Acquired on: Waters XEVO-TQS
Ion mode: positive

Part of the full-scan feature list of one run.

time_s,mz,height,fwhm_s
552,341.733,3.3e7,187
552,611.545,1.9e7,8
552,611.737,1.8e7,9
553,250.957,4.2e7,181
553,250.701,4.1e7,185
553,250.829,4.1e7,194
553,252.941,3.9e7,197
553,250.765,3.9e7,200
553,251.085,3.7e7,189
553,252.749,3.7e7,170
553,341.669,3.5e7,46
553,339.749,2.9e7,184
553,253.197,2.7e7,176
553,339.877,2.5e7,189
553,611.161,2.1e7,11
553,611.225,2.0e7,8
553,609.433,1.9e7,12
553,611.673,1.7e7,8
554,341.797,3.3e7,184
554,339.941,2.4e7,43
554,339.557,2.3e7,169
554,339.429,2.1e7,35
555,683.810,1.3e8,130
555,683.938,1.3e8,130
555,684.899,1.2e8,20
555,685.027,1.2e8,21
555,685.475,9.5e7,23
555,687.139,4.5e7,22
555,339.813,2.9e7,33
555,341.413,2.8e7,181
555,687.907,2.6e7,9
555,611.097,2.1e7,12
555,611.353,1.9e7,7
555,343.782,1.8e7,13
555,611.929,1.8e7,11
555,339.365,1.7e7,22
555,611.417,1.7e7,9
555,344.038,1.7e7,7
556,684.130,1.3e8,99
556,684.066,1.3e8,118
556,684.002,1.3e8,129
556,683.874,1.3e8,130
556,683.746,1.3e8,117
556,683.682,1.3e8,108
556,684.195,1.3e8,90
556,684.258,1.3e8,25
556,684.387,1.3e8,25
556,684.450,1.2e8,26
556,684.771,1.2e8,21
556,683.490,1.2e8,21
556,684.706,1.2e8,20
556,685.091,1.2e8,19
556,684.643,1.2e8,20
556,685.987,1.0e8,19
556,685.411,9.6e7,22
556,685.795,9.6e7,24
556,686.051,9.4e7,20
556,685.603,9.4e7,22
556,686.115,9.0e7,20
556,686.883,4.8e7,19
556,686.691,4.6e7,22
556,687.203,3.8e7,20
556,341.861,3.5e7,188
556,341.541,3.2e7,47
556,687.715,2.3e7,8
556,687.587,2.3e7,10
556,267.474,2.2e7,88
556,687.971,2.2e7,10
556,688.163,2.2e7,7
556,388.016,2.0e7,27
556,388.144,2.0e7,44
556,611.865,1.8e7,9
557,758.123,1.3e8,31
557,758.059,1.3e8,34
557,757.995,1.3e8,36
557,757.867,1.3e8,37
557,757.803,1.3e8,39
557,757.739,1.3e8,33
557,683.618,1.3e8,86
557,684.322,1.3e8,20
557,684.514,1.2e8,21
557,684.963,1.2e8,20
557,685.155,1.1e8,19
557,685.219,1.0e8,19
557,683.426,1.0e8,19
557,685.667,1.0e8,17
557,685.347,9.8e7,21
557,685.731,9.7e7,23
557,685.859,9.7e7,21
557,685.283,9.6e7,19
557,685.923,9.4e7,19
557,686.179,9.4e7,17
557,686.243,8.2e7,20
557,686.371,6.2e7,23
557,686.563,5.3e7,17
557,686.627,5.0e7,17
557,686.819,4.9e7,17
557,686.755,4.8e7,19
557,686.947,4.6e7,16
557,687.011,4.4e7,17
557,687.075,4.4e7,20
557,687.267,3.8e7,24
557,341.605,3.3e7,45
557,687.331,3.1e7,20
557,687.395,3.1e7,13
557,683.298,3.1e7,15
557,687.523,2.9e7,11
557,342.053,2.8e7,56
557,339.621,2.6e7,42
557,341.349,2.5e7,31
557,687.459,2.4e7,13
557,687.843,2.3e7,10
557,688.035,2.3e7,10
557,339.685,2.3e7,187
557,687.779,2.2e7,10
557,688.099,2.0e7,7
558,758.571,1.3e8,24
558,758.315,1.3e8,26
558,758.251,1.3e8,26
558,758.187,1.3e8,31
558,757.931,1.3e8,40
558,757.675,1.3e8,35
558,757.611,1.3e8,28
558,757.547,1.3e8,27
558,683.554,1.3e8,27
558,684.835,1.2e8,19
558,684.579,1.2e8,20
558,685.539,9.4e7,21
558,686.307,7.7e7,17
558,683.362,6.4e7,20
558,686.435,6.0e7,20
558,686.499,5.5e7,21
558,341.925,3.2e7,179
558,341.477,3.0e7,188
558,687.651,2.3e7,9
558,340.069,2.0e7,151
559,759.147,1.3e8,22
559,759.083,1.3e8,24
559,759.019,1.3e8,24
559,758.955,1.3e8,25
559,758.891,1.3e8,26
559,758.827,1.3e8,24
559,758.763,1.3e8,25
559,758.699,1.3e8,25
559,758.635,1.3e8,24
559,758.507,1.3e8,24
559,758.443,1.3e8,25
559,758.379,1.3e8,24
559,760.043,1.3e8,21
559,759.979,1.3e8,21
559,759.659,1.3e8,21
559,759.595,1.3e8,20
559,757.483,1.3e8,24
559,342.117,2.2e7,177
560,759.403,1.3e8,21
560,759.275,1.3e8,21
560,759.211,1.3e8,21
560,759.467,1.3e8,20
560,759.915,1.3e8,21
560,759.851,1.3e8,21
560,759.787,1.3e8,21
560,341.989,3.1e7,188
560,762.411,2.9e7,14
560,340.005,2.3e7,176
560,762.667,2.2e7,5
560,430.393,1.9e7,12
561,759.339,1.3e8,21
561,759.531,1.3e8,21
561,760.107,1.3e8,20
561,759.723,1.3e8,21
561,760.235,1.3e8,17
561,757.419,1.3e8,19
561,760.363,1.3e8,16
561,760.299,1.3e8,16
561,760.491,1.2e8,15
561,760.427,1.2e8,15
561,760.875,1.1e8,15
561,760.555,1.1e8,15
561,760.811,1.1e8,15
561,760.683,1.0e8,15
561,760.939,1.0e8,15
561,761.003,1.0e8,15
561,761.067,9.9e7,15
561,761.131,9.5e7,15
561,761.195,8.3e7,15
561,761.259,7.9e7,15
561,761.451,6.3e7,15
561,761.515,5.6e7,16
561,761.643,5.3e7,16
561,761.707,5.2e7,15
561,761.771,5.2e7,15
561,761.579,5.2e7,15
561,798.831,4.6e7,15
561,762.155,4.5e7,15
561,762.283,4.1e7,15
561,762.347,3.2e7,15
561,799.983,3.2e7,14
561,799.663,3.0e7,13
561,800.047,2.9e7,14
561,800.495,2.7e7,9
561,516.554,2.7e7,19
561,516.298,2.7e7,19
561,800.879,2.6e7,9
561,800.303,2.5e7,11
561,800.687,2.5e7,8
561,516.682,2.2e7,9
561,487.813,2.1e7,13
561,762.731,2.1e7,5
561,762.859,1.9e7,5
563,760.171,1.3e8,20
563,757.355,1.2e8,16
563,760.747,1.0e8,15
563,760.619,9.9e7,15
563,761.323,7.5e7,15
563,757.291,7.1e7,15
563,761.387,6.7e7,15
563,761.963,5.5e7,15
563,761.899,5.2e7,15
563,762.027,5.0e7,16
563,762.091,4.9e7,15
563,761.835,4.9e7,17
563,799.087,4.2e7,15
563,798.895,4.1e7,16
563,799.023,4.1e7,15
563,762.219,4.0e7,16
563,798.703,3.9e7,16
563,798.639,3.8e7,16
563,799.151,3.7e7,16
563,799.215,3.7e7,15
563,798.575,3.5e7,17
563,798.447,3.5e7,15
563,798.511,3.4e7,19
563,799.471,3.3e7,16
563,799.535,3.2e7,14
563,799.727,3.2e7,14
563,799.855,3.2e7,12
563,757.227,3.1e7,13
563,799.599,2.9e7,13
563,800.367,2.8e7,9
563,800.239,2.7e7,11
563,800.111,2.7e7,10
563,800.431,2.7e7,10
563,800.559,2.6e7,8
563,801.071,2.6e7,7
563,800.815,2.6e7,9
563,798.383,2.6e7,16
563,800.943,2.5e7,8
563,800.751,2.5e7,8
563,762.475,2.5e7,10
563,762.539,2.4e7,9
563,762.603,2.3e7,7
564,798.767,4.1e7,15
564,798.959,4.0e7,17
564,799.343,3.8e7,14
564,799.279,3.7e7,14
564,799.407,3.3e7,15
564,799.791,3.3e7,13
564,799.919,3.2e7,13
564,801.135,2.9e7,9
564,800.175,2.8e7,9
564,801.007,2.5e7,9
564,800.623,2.3e7,8
565,516.618,2.3e7,12
565,267.474,2.1e7,21
566,178.742,2.1e7,10
567,516.490,2.6e7,17
568,516.170,2.8e7,26
569,832.178,1.3e8,17
569,831.986,1.3e8,19
569,831.922,1.3e8,19
569,831.858,1.3e8,19
569,831.794,1.3e8,19
569,831.666,1.3e8,17
569,833.266,1.2e8,15
569,831.410,1.0e8,16
569,834.226,9.3e7,15
569,834.354,8.4e7,15
569,834.610,6.3e7,15
569,835.058,6.0e7,16
569,835.122,5.9e7,15
569,831.282,4.5e7,15
569,835.378,4.3e7,14
569,835.506,3.6e7,14
569,836.018,3.0e7,11
569,835.890,3.0e7,16
569,836.082,2.9e7,14
569,358.697,2.2e7,17
569,358.505,1.9e7,22
570,832.114,1.3e8,17
570,832.050,1.3e8,17
570,831.730,1.3e8,17
570,831.602,1.3e8,17
570,832.562,1.3e8,16
570,832.498,1.3e8,15
570,832.306,1.3e8,16
570,832.754,1.3e8,15
570,832.882,1.3e8,16
570,831.538,1.3e8,16
570,832.242,1.3e8,17
570,832.690,1.3e8,15
570,832.626,1.3e8,16
570,832.946,1.3e8,15
570,833.010,1.3e8,15
570,833.074,1.3e8,15
570,833.138,1.3e8,15
570,831.474,1.2e8,15
570,833.778,1.2e8,14
570,833.330,1.2e8,15
570,833.906,1.2e8,15
570,833.586,1.2e8,15
570,833.458,1.2e8,15
570,833.202,1.2e8,15
570,833.970,1.2e8,15
570,833.714,1.2e8,15
570,833.522,1.2e8,15
570,833.842,1.1e8,15
570,834.098,1.1e8,15
570,834.482,7.3e7,15
570,834.546,6.5e7,16
570,834.930,6.1e7,15
570,835.314,4.4e7,15
570,835.570,3.7e7,12
570,835.698,3.5e7,15
570,835.634,3.4e7,13
570,835.762,3.3e7,13
570,835.954,3.2e7,15
570,835.826,3.1e7,15
570,836.274,2.6e7,10
571,832.370,1.3e8,17
571,832.818,1.3e8,16
571,832.434,1.3e8,16
571,833.394,1.2e8,15
571,833.650,1.2e8,15
571,834.034,1.1e8,15
571,834.290,1.0e8,15
571,834.162,9.9e7,15
571,834.418,8.0e7,15
571,834.674,6.5e7,15
571,834.866,6.3e7,15
571,834.738,6.2e7,16
571,834.994,5.9e7,15
571,835.186,5.2e7,14
571,835.250,4.9e7,15
571,835.442,4.0e7,15
571,836.210,2.4e7,9
572,831.346,7.6e7,16
572,834.802,7.2e7,15
572,836.146,2.7e7,12
576,570.515,4.4e7,33
577,569.939,2.8e7,32
578,570.579,4.3e7,28
578,570.195,4.1e7,38
578,571.027,2.3e7,19
578,571.603,2.0e7,19
578,571.283,2.0e7,23
579,570.259,4.1e7,40
579,570.323,4.1e7,38
579,571.347,2.3e7,24
579,571.411,2.2e7,25
580,570.707,3.3e7,57
580,570.771,2.9e7,55
580,570.835,2.9e7,36
580,571.219,2.0e7,20
581,570.451,4.3e7,33
581,571.155,2.3e7,20
581,570.899,2.2e7,29
581,571.091,2.2e7,19
581,571.475,2.1e7,26
582,569.875,2.3e7,20
583,570.387,4.4e7,32
583,570.067,3.7e7,28
583,570.003,3.5e7,38
583,570.963,2.1e7,22
584,571.539,2.1e7,23
590,687.395,1.9e7,44
592,516.618,1.6e7,9
603,516.554,1.9e7,24
604,835.378,1.9e7,29
607,835.506,1.8e7,11
608,516.618,1.7e7,14
609,796.143,2.0e7,13
611,835.442,1.7e7,23
612,796.527,1.9e7,19
613,796.079,2.0e7,10
613,796.335,1.9e7,17
613,537.549,1.8e7,12
614,796.591,2.0e7,20
614,796.271,1.9e7,13
616,683.298,2.0e7,73
616,796.207,1.9e7,15
616,822.449,1.8e7,10
616,810.416,1.8e7,16
617,796.399,1.9e7,20
618,687.331,1.9e7,87
618,387.760,1.8e7,44
624,610.649,5.8e7,176
625,611.417,4.5e7,180
626,537.293,2.2e7,151
627,268.050,1.8e7,25
628,538.190,1.7e7,16
